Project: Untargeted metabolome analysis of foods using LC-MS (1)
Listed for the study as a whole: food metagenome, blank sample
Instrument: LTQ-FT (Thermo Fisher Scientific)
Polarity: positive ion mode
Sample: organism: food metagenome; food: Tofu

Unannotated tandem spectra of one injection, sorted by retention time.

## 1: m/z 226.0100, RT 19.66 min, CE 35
abundant, above 20% of base peak: m/z 180.026, 185.052, 207.903, 209.151
less abundant, 5-20%: m/z 154.092, 164.847, 166.207, 178.936, 181.994, 195.019

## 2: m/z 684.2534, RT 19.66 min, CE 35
abundant, above 20% of base peak: m/z 423.462, 488.126, 497.595, 536.867, 548.787, 591.145, 659.388
less abundant, 5-20%: m/z 429.958

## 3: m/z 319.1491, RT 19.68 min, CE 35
abundant, above 20% of base peak: m/z 132.029
less abundant, 5-20%: m/z 187.977
low abundance, below 5%: m/z 169.923

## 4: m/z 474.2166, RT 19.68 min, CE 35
abundant, above 20% of base peak: m/z 255.838, 293.261, 293.944, 312.061, 324.921, 345.221
less abundant, 5-20%: m/z 289.122, 311.244, 456.413, 457.887

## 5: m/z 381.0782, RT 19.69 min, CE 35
abundant, above 20% of base peak: m/z 248.989, 363.197
less abundant, 5-20%: m/z 201.036, 219.120, 251.123, 292.173, 335.234, 338.302, 360.905, 372.202

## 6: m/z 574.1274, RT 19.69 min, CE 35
abundant, above 20% of base peak: m/z 268.194, 348.179
less abundant, 5-20%: m/z 227.161, 307.170, 380.899, 412.178, 462.241, 529.421, 555.265, 556.337

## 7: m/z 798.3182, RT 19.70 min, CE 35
abundant, above 20% of base peak: m/z 324.890, 343.027, 486.431, 487.047, 636.120
less abundant, 5-20%: m/z 388.950, 425.802, 505.302, 561.753, 606.071

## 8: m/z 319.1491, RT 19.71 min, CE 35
abundant, above 20% of base peak: m/z 132.044
less abundant, 5-20%: m/z 188.030
low abundance, below 5%: m/z 301.105

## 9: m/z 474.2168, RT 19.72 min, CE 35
abundant, above 20% of base peak: m/z 293.931, 311.900, 325.010
less abundant, 5-20%: m/z 162.895, 258.773, 289.307, 362.125, 428.394, 437.325, 456.262

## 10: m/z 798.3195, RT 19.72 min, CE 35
abundant, above 20% of base peak: m/z 324.878, 486.870, 636.134
less abundant, 5-20%: m/z 343.057, 504.955, 606.709, 635.502

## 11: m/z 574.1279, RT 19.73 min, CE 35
abundant, above 20% of base peak: m/z 268.162, 348.225, 462.322
less abundant, 5-20%: m/z 292.019, 364.971, 386.749, 439.355, 510.607, 545.399, 556.062

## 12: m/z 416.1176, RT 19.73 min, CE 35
abundant, above 20% of base peak: m/z 149.989, 167.913
less abundant, 5-20%: m/z 404.098
low abundance, below 5%: m/z 344.121

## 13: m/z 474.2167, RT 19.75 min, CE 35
abundant, above 20% of base peak: m/z 288.883, 294.007, 311.127, 311.856, 324.818
less abundant, 5-20%: m/z 162.846, 297.952, 382.393, 431.095
low abundance, below 5%: m/z 433.104

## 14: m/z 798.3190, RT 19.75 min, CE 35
abundant, above 20% of base peak: m/z 324.820, 486.779, 636.098
less abundant, 5-20%: m/z 343.177, 504.540, 505.500
low abundance, below 5%: m/z 306.844

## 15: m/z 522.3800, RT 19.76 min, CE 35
abundant, above 20% of base peak: m/z 278.906, 293.170, 327.203, 342.303, 342.908, 390.792, 420.977, 486.583, 504.700, 514.463

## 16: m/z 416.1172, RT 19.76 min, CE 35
abundant, above 20% of base peak: m/z 150.054, 168.005
less abundant, 5-20%: m/z 353.959, 397.919
low abundance, below 5%: m/z 285.220, 404.368

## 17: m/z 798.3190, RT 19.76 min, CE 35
abundant, above 20% of base peak: m/z 324.887, 486.702, 487.820, 505.409, 637.214
less abundant, 5-20%: m/z 325.656, 343.821, 451.492, 483.005, 604.118

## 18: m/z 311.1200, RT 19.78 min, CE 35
abundant, above 20% of base peak: m/z 165.084, 182.001
less abundant, 5-20%: m/z 294.212
low abundance, below 5%: m/z 136.029, 269.960, 293.162

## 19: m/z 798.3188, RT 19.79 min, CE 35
abundant, above 20% of base peak: m/z 324.825, 486.685, 487.858, 505.214
less abundant, 5-20%: m/z 504.445, 606.958, 618.510, 635.971, 637.088, 780.969

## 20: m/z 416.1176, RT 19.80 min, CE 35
abundant, above 20% of base peak: m/z 149.952, 168.002
less abundant, 5-20%: m/z 397.943

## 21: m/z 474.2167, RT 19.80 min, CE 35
abundant, above 20% of base peak: m/z 293.836, 294.817, 311.966, 312.829, 457.009
less abundant, 5-20%: m/z 325.931, 344.348, 385.162, 421.330, 452.536

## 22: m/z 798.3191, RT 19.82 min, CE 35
abundant, above 20% of base peak: m/z 324.979, 325.900, 486.657, 487.864, 505.796, 637.121
less abundant, 5-20%: m/z 288.822, 342.782, 504.840, 635.833

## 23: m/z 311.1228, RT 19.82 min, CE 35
abundant, above 20% of base peak: m/z 181.988
less abundant, 5-20%: m/z 136.061, 165.046, 294.200

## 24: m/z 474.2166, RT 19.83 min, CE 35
abundant, above 20% of base peak: m/z 294.712, 301.169, 312.978, 325.684, 344.197, 456.368, 457.175
less abundant, 5-20%: m/z 312.127, 347.386, 439.244

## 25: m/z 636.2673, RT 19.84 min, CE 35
abundant, above 20% of base peak: m/z 325.021, 342.711, 618.628
less abundant, 5-20%: m/z 289.013, 324.323, 474.174, 504.894, 555.330, 572.384, 617.963

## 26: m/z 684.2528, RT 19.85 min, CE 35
abundant, above 20% of base peak: m/z 325.221, 487.004, 520.290, 622.546, 645.775, 666.491
less abundant, 5-20%: m/z 505.371, 511.987, 586.027, 681.134

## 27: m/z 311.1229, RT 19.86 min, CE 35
abundant, above 20% of base peak: m/z 181.991
less abundant, 5-20%: m/z 135.996, 164.959, 294.119

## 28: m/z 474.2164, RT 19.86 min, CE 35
abundant, above 20% of base peak: m/z 294.104, 295.007, 311.937, 312.875, 325.713, 346.196, 436.041, 450.824
less abundant, 5-20%: m/z 377.033, 457.202

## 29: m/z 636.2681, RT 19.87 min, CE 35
abundant, above 20% of base peak: m/z 324.929, 342.706
less abundant, 5-20%: m/z 306.944, 474.200, 482.950, 486.892, 524.190, 529.430, 561.021, 618.214

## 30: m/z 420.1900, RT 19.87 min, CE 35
abundant, above 20% of base peak: m/z 274.013, 324.219, 355.283, 358.238, 379.182, 402.317
less abundant, 5-20%: m/z 274.818, 276.236, 329.974, 391.916

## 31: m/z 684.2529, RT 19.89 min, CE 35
abundant, above 20% of base peak: m/z 324.959, 487.000, 504.716
less abundant, 5-20%: m/z 342.153, 492.030, 517.787, 552.475, 666.451, 667.216
low abundance, below 5%: m/z 274.154

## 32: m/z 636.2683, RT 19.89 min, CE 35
abundant, above 20% of base peak: m/z 324.925, 342.769, 474.202
less abundant, 5-20%: m/z 289.049, 330.275, 343.403, 504.222, 547.429, 618.636
low abundance, below 5%: m/z 517.714

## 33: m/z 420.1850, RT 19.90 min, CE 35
abundant, above 20% of base peak: m/z 384.257, 402.144, 411.153
less abundant, 5-20%: m/z 127.066, 169.184, 247.012, 273.137, 275.993, 289.170, 357.924

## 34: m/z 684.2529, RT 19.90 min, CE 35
abundant, above 20% of base peak: m/z 322.051, 506.153, 629.991, 666.453

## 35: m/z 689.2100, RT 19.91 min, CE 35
abundant, above 20% of base peak: m/z 527.276
low abundance, below 5%: m/z 538.214

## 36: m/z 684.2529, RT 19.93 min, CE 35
abundant, above 20% of base peak: m/z 486.802, 504.798, 553.237
less abundant, 5-20%: m/z 342.748, 423.864, 443.861, 501.668, 590.635, 639.885
low abundance, below 5%: m/z 665.830

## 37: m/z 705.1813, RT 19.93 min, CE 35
abundant, above 20% of base peak: m/z 543.188

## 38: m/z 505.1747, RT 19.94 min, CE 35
abundant, above 20% of base peak: m/z 343.117, 373.961, 376.294, 382.858, 487.197
less abundant, 5-20%: m/z 192.950, 365.754, 367.184, 469.015, 484.823

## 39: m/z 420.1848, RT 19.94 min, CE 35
abundant, above 20% of base peak: m/z 289.017, 330.716, 384.280, 402.272
less abundant, 5-20%: m/z 227.269, 263.961, 270.992, 275.954, 379.399, 403.000

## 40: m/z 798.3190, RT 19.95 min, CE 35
abundant, above 20% of base peak: m/z 325.191, 326.956, 451.146, 486.865, 489.220, 504.743, 693.528, 722.553

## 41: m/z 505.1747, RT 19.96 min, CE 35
abundant, above 20% of base peak: m/z 324.733, 342.852, 374.101, 376.237, 387.152, 484.496, 486.930
less abundant, 5-20%: m/z 198.888, 203.184, 371.033

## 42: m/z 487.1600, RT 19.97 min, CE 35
abundant, above 20% of base peak: m/z 163.011, 324.934, 444.847, 462.103
less abundant, 5-20%: m/z 342.982, 369.196, 397.012, 398.909, 406.488, 448.708

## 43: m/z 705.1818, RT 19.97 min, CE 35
abundant, above 20% of base peak: m/z 543.240

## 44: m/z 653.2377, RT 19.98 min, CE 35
abundant, above 20% of base peak: m/z 311.112, 411.002, 437.295, 455.294, 473.205, 491.010, 507.210, 636.429
less abundant, 5-20%: m/z 445.369, 453.261

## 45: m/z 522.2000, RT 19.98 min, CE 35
abundant, above 20% of base peak: m/z 324.789, 342.362, 343.016, 390.853, 468.840, 485.993, 504.587
less abundant, 5-20%: m/z 299.204, 348.154, 478.311

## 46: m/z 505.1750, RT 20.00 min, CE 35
abundant, above 20% of base peak: m/z 323.062, 325.070, 343.236, 374.145, 383.036, 387.068, 430.286, 486.541
less abundant, 5-20%: m/z 234.005, 301.246

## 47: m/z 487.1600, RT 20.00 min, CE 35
abundant, above 20% of base peak: m/z 324.960, 481.155
less abundant, 5-20%: m/z 289.087, 367.418, 369.354, 421.368, 449.334, 457.707, 461.083, 468.503

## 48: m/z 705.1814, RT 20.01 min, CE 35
abundant, above 20% of base peak: m/z 543.243

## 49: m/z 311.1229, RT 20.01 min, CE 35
abundant, above 20% of base peak: m/z 182.009, 183.051
less abundant, 5-20%: m/z 136.966, 164.990, 166.023, 294.211, 295.153
low abundance, below 5%: m/z 180.160, 270.798

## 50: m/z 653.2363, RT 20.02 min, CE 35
abundant, above 20% of base peak: m/z 269.240, 311.304, 361.028, 437.200, 460.936, 473.015, 491.213, 592.671, 599.468, 635.316

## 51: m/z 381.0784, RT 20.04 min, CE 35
abundant, above 20% of base peak: m/z 249.011, 363.098
less abundant, 5-20%: m/z 201.120, 218.922, 234.072, 236.881, 250.001, 251.280, 371.389, 372.070

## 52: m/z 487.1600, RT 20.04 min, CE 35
abundant, above 20% of base peak: m/z 324.942, 338.140, 406.798
less abundant, 5-20%: m/z 162.951, 198.982, 299.017, 327.401, 337.081, 356.172, 439.541

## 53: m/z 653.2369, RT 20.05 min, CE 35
abundant, above 20% of base peak: m/z 453.069, 455.117, 552.830, 566.181
less abundant, 5-20%: m/z 281.062, 311.168, 419.708, 473.469, 497.200, 573.331

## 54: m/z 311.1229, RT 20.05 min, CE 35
abundant, above 20% of base peak: m/z 166.072, 182.012, 183.007
less abundant, 5-20%: m/z 165.024, 295.188
low abundance, below 5%: m/z 136.006, 249.074, 270.916, 294.228

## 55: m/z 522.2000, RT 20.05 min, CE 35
abundant, above 20% of base peak: m/z 324.945, 341.725, 342.803, 391.052, 486.916, 504.283, 505.019, 510.652
less abundant, 5-20%: m/z 164.126, 393.203

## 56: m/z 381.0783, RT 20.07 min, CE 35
abundant, above 20% of base peak: m/z 249.088, 363.214, 371.770
less abundant, 5-20%: m/z 234.928, 250.894, 252.213, 294.361, 335.080, 339.930, 362.115

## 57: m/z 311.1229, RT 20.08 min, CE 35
abundant, above 20% of base peak: m/z 182.017, 183.031
less abundant, 5-20%: m/z 136.068, 136.992, 164.990, 165.912, 270.730, 294.096, 295.240
low abundance, below 5%: m/z 225.002

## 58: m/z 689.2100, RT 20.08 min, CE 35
abundant, above 20% of base peak: m/z 527.362

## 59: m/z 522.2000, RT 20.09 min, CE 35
abundant, above 20% of base peak: m/z 324.894, 342.891, 360.285, 487.064, 489.774, 504.555
less abundant, 5-20%: m/z 406.871, 459.797, 503.602, 506.104

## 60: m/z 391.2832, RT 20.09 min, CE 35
abundant, above 20% of base peak: m/z 149.017, 150.037, 167.034, 278.858, 279.983, 302.054, 318.698, 346.125, 349.168, 375.069

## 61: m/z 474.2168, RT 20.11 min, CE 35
abundant, above 20% of base peak: m/z 293.977, 311.665, 312.300, 327.246, 342.246, 345.192, 358.852, 385.731, 457.255, 465.812

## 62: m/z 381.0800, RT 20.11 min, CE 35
abundant, above 20% of base peak: m/z 218.981, 248.985, 251.153, 252.236
less abundant, 5-20%: m/z 147.048, 234.138, 290.978, 334.718, 353.077, 363.005

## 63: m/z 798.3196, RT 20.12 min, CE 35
abundant, above 20% of base peak: m/z 325.048, 486.679, 488.300, 505.214, 625.513, 636.062, 724.527
less abundant, 5-20%: m/z 487.365, 515.113, 550.177

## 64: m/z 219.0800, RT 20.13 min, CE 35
abundant, above 20% of base peak: m/z 200.982, 201.942
less abundant, 5-20%: m/z 89.972, 101.972, 115.893, 173.018, 175.955
low abundance, below 5%: m/z 184.114

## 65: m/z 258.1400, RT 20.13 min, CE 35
abundant, above 20% of base peak: m/z 129.054, 240.046
less abundant, 5-20%: m/z 217.015
low abundance, below 5%: m/z 216.200, 217.943

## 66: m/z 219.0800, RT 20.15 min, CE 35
abundant, above 20% of base peak: m/z 200.989, 202.037
less abundant, 5-20%: m/z 89.985, 101.963, 115.893, 175.996
low abundance, below 5%: m/z 98.006, 158.028, 173.022

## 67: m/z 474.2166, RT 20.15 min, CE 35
abundant, above 20% of base peak: m/z 289.036, 294.021, 311.882, 324.881, 342.044, 345.071, 415.436, 438.175, 444.194, 456.093

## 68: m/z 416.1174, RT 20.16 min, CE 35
abundant, above 20% of base peak: m/z 150.034, 168.004
less abundant, 5-20%: m/z 391.043, 397.450, 407.143
low abundance, below 5%: m/z 356.064, 379.699, 398.257

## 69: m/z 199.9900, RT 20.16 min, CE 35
abundant, above 20% of base peak: m/z 158.947, 181.988
less abundant, 5-20%: m/z 154.092
low abundance, below 5%: m/z 101.104, 127.131, 129.004, 169.901

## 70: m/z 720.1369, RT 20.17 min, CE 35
abundant, above 20% of base peak: m/z 193.787, 426.317, 497.081, 629.160, 642.713, 688.845, 689.714, 702.337
less abundant, 5-20%: m/z 502.921, 527.862

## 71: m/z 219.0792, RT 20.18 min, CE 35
abundant, above 20% of base peak: m/z 201.096, 201.979
less abundant, 5-20%: m/z 101.986, 116.009, 176.045
low abundance, below 5%: m/z 172.985

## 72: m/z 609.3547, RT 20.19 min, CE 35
abundant, above 20% of base peak: m/z 417.240, 447.000, 487.409, 516.797, 543.065, 573.247
less abundant, 5-20%: m/z 218.909

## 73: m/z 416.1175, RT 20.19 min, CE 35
abundant, above 20% of base peak: m/z 150.029, 167.869
low abundance, below 5%: m/z 372.074, 394.989, 398.040

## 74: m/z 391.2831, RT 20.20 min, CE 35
abundant, above 20% of base peak: m/z 149.019, 149.902, 167.991, 261.176, 279.887, 346.337, 361.898, 364.031, 374.349, 382.849

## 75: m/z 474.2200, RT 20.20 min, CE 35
abundant, above 20% of base peak: m/z 282.018, 293.840, 311.826, 325.023, 344.965, 442.875, 456.198
less abundant, 5-20%: m/z 258.991, 288.892, 382.331

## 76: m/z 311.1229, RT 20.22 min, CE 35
abundant, above 20% of base peak: m/z 182.088
less abundant, 5-20%: m/z 136.037, 164.960, 294.132
low abundance, below 5%: m/z 293.180

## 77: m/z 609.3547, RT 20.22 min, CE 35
abundant, above 20% of base peak: m/z 371.666, 390.104, 391.133, 407.892, 440.140, 492.479, 549.512, 572.485, 579.018, 585.849

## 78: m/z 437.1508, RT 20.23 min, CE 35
abundant, above 20% of base peak: m/z 219.020, 429.671
less abundant, 5-20%: m/z 372.877, 391.205, 392.177, 393.132, 420.011
low abundance, below 5%: m/z 419.116

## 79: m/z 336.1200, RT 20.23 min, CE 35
abundant, above 20% of base peak: m/z 207.033
less abundant, 5-20%: m/z 190.052, 318.148

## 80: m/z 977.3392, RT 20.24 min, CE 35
abundant, above 20% of base peak: m/z 293.928, 311.048, 615.077, 785.070, 930.918
less abundant, 5-20%: m/z 857.236

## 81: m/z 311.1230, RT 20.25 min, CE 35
abundant, above 20% of base peak: m/z 182.034
less abundant, 5-20%: m/z 164.944, 294.174
low abundance, below 5%: m/z 136.018, 293.133

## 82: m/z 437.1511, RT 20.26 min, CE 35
abundant, above 20% of base peak: m/z 219.070, 391.034
less abundant, 5-20%: m/z 392.025
low abundance, below 5%: m/z 371.273, 418.939

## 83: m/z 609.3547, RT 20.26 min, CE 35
abundant, above 20% of base peak: m/z 219.204, 371.182, 397.041, 435.155, 474.665, 533.904, 561.043, 568.110, 591.621
less abundant, 5-20%: m/z 391.019

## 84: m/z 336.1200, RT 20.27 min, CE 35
abundant, above 20% of base peak: m/z 207.084
less abundant, 5-20%: m/z 190.001, 318.170

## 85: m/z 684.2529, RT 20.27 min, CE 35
abundant, above 20% of base peak: m/z 357.900, 505.575
less abundant, 5-20%: m/z 289.031, 489.178, 516.799, 522.036, 551.035, 667.306

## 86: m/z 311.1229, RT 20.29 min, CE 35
abundant, above 20% of base peak: m/z 182.117
less abundant, 5-20%: m/z 164.978, 294.198
low abundance, below 5%: m/z 136.052

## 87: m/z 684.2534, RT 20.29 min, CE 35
abundant, above 20% of base peak: m/z 324.893, 486.952, 504.452, 505.132, 542.245, 603.839, 666.042
less abundant, 5-20%: m/z 374.444, 401.898, 662.357

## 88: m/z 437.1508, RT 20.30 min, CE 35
abundant, above 20% of base peak: m/z 219.124
less abundant, 5-20%: m/z 391.084, 419.168
low abundance, below 5%: m/z 348.038

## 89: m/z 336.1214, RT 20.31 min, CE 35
abundant, above 20% of base peak: m/z 207.106
less abundant, 5-20%: m/z 189.998, 318.055

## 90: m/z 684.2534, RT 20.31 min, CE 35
abundant, above 20% of base peak: m/z 330.948, 488.050, 497.724, 505.463, 506.366, 556.495, 570.066, 666.882, 669.844
less abundant, 5-20%: m/z 209.993

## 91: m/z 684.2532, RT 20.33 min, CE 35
abundant, above 20% of base peak: m/z 324.822, 486.578, 504.854, 537.484
less abundant, 5-20%: m/z 487.190, 508.425, 575.956, 584.360, 612.840, 623.591

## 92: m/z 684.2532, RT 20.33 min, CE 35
abundant, above 20% of base peak: m/z 487.714, 492.982, 505.776, 580.570
less abundant, 5-20%: m/z 398.874, 488.980, 581.586, 656.723
low abundance, below 5%: m/z 662.892

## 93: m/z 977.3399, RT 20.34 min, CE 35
abundant, above 20% of base peak: m/z 723.818, 743.994, 782.698, 803.178, 898.633, 952.327, 954.161

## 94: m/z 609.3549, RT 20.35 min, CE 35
abundant, above 20% of base peak: m/z 221.081, 305.808, 330.255, 354.959, 374.210, 391.928, 403.998, 410.319, 418.281, 436.284

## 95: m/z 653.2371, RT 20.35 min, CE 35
abundant, above 20% of base peak: m/z 456.200, 593.452, 618.016, 636.459
less abundant, 5-20%: m/z 312.017, 412.052, 454.184

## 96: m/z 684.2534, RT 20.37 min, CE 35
abundant, above 20% of base peak: m/z 324.941, 374.078, 486.757, 505.112, 522.300, 640.037
less abundant, 5-20%: m/z 451.013, 586.093, 661.570, 666.568

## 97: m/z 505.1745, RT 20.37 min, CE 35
abundant, above 20% of base peak: m/z 342.905, 376.328, 486.823
less abundant, 5-20%: m/z 219.154, 324.999, 353.055, 377.089, 416.073, 459.439, 460.955

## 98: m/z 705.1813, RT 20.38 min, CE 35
abundant, above 20% of base peak: m/z 543.234
less abundant, 5-20%: m/z 362.966
low abundance, below 5%: m/z 219.265, 383.111, 554.306

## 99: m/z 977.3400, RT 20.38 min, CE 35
abundant, above 20% of base peak: m/z 300.995, 959.577
less abundant, 5-20%: m/z 311.359

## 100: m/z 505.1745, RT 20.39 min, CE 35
abundant, above 20% of base peak: m/z 289.187, 332.977, 387.981, 395.199, 438.350, 443.196, 488.571, 489.387, 490.586, 498.350

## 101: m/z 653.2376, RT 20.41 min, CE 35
abundant, above 20% of base peak: m/z 311.107, 437.382, 455.251, 470.146, 491.187, 635.317, 636.449
less abundant, 5-20%: m/z 167.209, 561.202, 591.095

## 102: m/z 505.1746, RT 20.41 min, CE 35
abundant, above 20% of base peak: m/z 324.878, 342.745, 376.275, 424.096, 487.029
less abundant, 5-20%: m/z 162.899, 253.141, 271.097, 468.865, 486.151

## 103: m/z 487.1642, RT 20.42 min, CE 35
abundant, above 20% of base peak: m/z 324.969, 480.997
less abundant, 5-20%: m/z 162.962, 288.728, 327.148, 330.959, 397.137, 454.558
low abundance, below 5%: m/z 459.358, 469.145

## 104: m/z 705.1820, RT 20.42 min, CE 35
abundant, above 20% of base peak: m/z 543.202
low abundance, below 5%: m/z 544.077, 554.209

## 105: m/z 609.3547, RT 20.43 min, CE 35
abundant, above 20% of base peak: m/z 219.092, 355.227, 418.393, 458.947, 463.209, 518.402
less abundant, 5-20%: m/z 436.030

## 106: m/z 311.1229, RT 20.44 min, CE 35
abundant, above 20% of base peak: m/z 182.009, 182.997
less abundant, 5-20%: m/z 165.018, 166.018, 295.205
low abundance, below 5%: m/z 136.010, 249.191, 294.103

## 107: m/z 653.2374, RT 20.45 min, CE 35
abundant, above 20% of base peak: m/z 310.980, 361.235, 419.088, 455.232, 460.939, 479.364, 607.245, 635.463, 636.267
less abundant, 5-20%: m/z 310.041

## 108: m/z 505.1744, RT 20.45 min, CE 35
abundant, above 20% of base peak: m/z 324.969, 376.349, 384.846, 486.829
less abundant, 5-20%: m/z 162.878, 167.843, 343.198, 416.835, 459.071, 467.307

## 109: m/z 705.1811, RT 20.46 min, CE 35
abundant, above 20% of base peak: m/z 543.290

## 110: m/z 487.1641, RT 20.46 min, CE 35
abundant, above 20% of base peak: m/z 306.967, 324.912, 397.041
less abundant, 5-20%: m/z 215.094, 223.222, 384.406, 445.765, 451.152, 467.135, 469.237

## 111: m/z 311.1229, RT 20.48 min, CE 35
abundant, above 20% of base peak: m/z 182.030, 183.053
less abundant, 5-20%: m/z 164.918, 165.987, 294.184, 295.107
low abundance, below 5%: m/z 135.985, 137.092

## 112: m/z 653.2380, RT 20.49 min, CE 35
abundant, above 20% of base peak: m/z 251.269, 276.750, 311.230, 437.131, 491.536, 560.900, 633.210, 634.871
less abundant, 5-20%: m/z 611.945, 635.488

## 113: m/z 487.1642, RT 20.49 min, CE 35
abundant, above 20% of base peak: m/z 162.801, 324.784, 455.291, 473.975
less abundant, 5-20%: m/z 152.129, 288.853, 355.112, 415.654, 446.223, 468.888

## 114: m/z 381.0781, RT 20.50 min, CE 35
abundant, above 20% of base peak: m/z 169.791, 176.003, 188.042, 193.047, 201.101, 251.156, 252.027, 345.201, 362.877
less abundant, 5-20%: m/z 157.958

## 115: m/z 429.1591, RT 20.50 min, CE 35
abundant, above 20% of base peak: m/z 393.188, 410.673, 411.280
less abundant, 5-20%: m/z 230.752, 288.989, 307.282, 375.331
low abundance, below 5%: m/z 162.875, 261.109, 366.891

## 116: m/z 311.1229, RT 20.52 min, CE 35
abundant, above 20% of base peak: m/z 182.005, 182.997
less abundant, 5-20%: m/z 165.066, 166.023, 294.153, 295.201
low abundance, below 5%: m/z 136.060, 137.080

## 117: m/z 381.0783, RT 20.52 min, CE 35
abundant, above 20% of base peak: m/z 176.073, 187.999, 192.940, 219.039, 251.185, 324.962, 362.751, 363.658
less abundant, 5-20%: m/z 305.238, 364.403

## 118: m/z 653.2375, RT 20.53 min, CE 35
abundant, above 20% of base peak: m/z 209.214, 311.166, 348.431, 480.359, 556.082, 594.842, 618.216, 636.412
